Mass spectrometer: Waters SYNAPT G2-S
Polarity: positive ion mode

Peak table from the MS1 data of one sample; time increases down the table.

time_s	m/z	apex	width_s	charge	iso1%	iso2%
4	359.242	3.3e2	7	-	-	-
5	212.238	3.0e2	7	-	-	-
8	125.107	2.4e2	7	-	-	-
9	752.244	4.1e2	4	-	-	-
9	273.167	1.9e2	16	-	-	-
10	761.224	3.9e2	11	-	-	-
11	612.182	3.2e2	8	-	-	-
11	125.090	1.7e2	6	-	-	-
13	516.545	2.3e2	8	-	-	-
13	704.003	1.6e2	18	-	-	-
14	310.201	1.6e2	16	-	-	-
17	612.175	2.8e2	8	-	-	-
18	801.248	3.6e2	22	-	-	-
18	536.159	3.0e2	12	-	-	-
18	338.967	3.0e2	16	-	-	-
18	659.484	1.9e2	13	-	-	-
19	103.075	3.2e2	15	-	-	-
19	705.135	1.3e2	15	-	-	-
20	711.202	3.9e2	30	-	-	-
20	170.129	2.8e2	22	-	-	-
20	460.475	1.9e2	16	-	-	-
20	312.194	1.6e2	10	-	-	-
21	359.239	4.5e2	16	-	-	-
21	209.202	1.8e2	8	-	-	-
21	526.428	1.5e2	19	-	-	-
21	233.077	1.5e2	13	-	-	-
21	429.239	1.3e2	10	-	-	-
21	689.200	1.3e2	19	-	-	-
22	230.247	2.6e2	13	-	-	-
22	241.274	2.5e2	8	-	-	-
22	752.246	2.1e2	9	-	-	-
22	173.078	1.8e2	26	-	-	-
23	258.280	3.3e2	5	-	-	-
23	637.968	1.6e2	10	-	-	-
25	614.480	1.8e2	15	-	-	-
26	762.215	2.7e2	13	-	-	-
26	694.183	2.0e2	21	-	-	-
26	715.160	1.7e2	35	1	50	-
26	125.070	1.6e2	18	-	-	-
27	611.174	2.0e2	3	-	-	-
